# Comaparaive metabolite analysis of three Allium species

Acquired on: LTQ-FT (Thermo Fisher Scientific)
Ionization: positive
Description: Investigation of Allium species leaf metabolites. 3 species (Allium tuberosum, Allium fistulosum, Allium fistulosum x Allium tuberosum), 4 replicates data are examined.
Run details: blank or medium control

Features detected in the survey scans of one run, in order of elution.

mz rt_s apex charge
534.938 139 3.8e4 -
540.605 139 3.7e4 3
625.277 139 3.7e4 -
1116.063 139 3.6e4 -
810.475 139 3.4e4 -
834.411 139 3.4e4 -
641.272 139 3.0e4 -
1185.653 139 2.9e4 -
626.346 139 2.8e4 -
830.896 139 2.6e4 -
812.922 139 2.4e4 -
415.449 139 2.1e4 -
570.317 139 2.0e4 -
1254.540 139 2.0e4 -
821.401 139 2.0e4 -
820.155 139 2.0e4 -
810.820 139 1.9e4 -
808.411 139 1.9e4 -
811.457 139 1.9e4 -
304.634 139 1.6e4 -
1103.670 139 1.3e4 -
811.860 139 1.2e4 -
1102.739 139 1.1e4 -
310.995 139 1.1e4 -
1114.592 139 1.0e4 2
1362.271 141 3.9e4 -
269.948 141 2.3e4 -
1139.622 141 1.5e4 1
1219.520 141 1.2e4 -
1361.212 141 1.1e4 -
1335.876 141 9.0e3 -
820.406 145 1.3e4 -
265.955 147 5.8e4 -
610.317 150 9.1e3 -
313.992 154 2.9e4 -
1220.571 154 1.2e4 -
553.589 156 1.7e4 -
540.606 156 1.5e4 -
1186.660 156 1.2e4 -
608.270 156 1.0e4 -
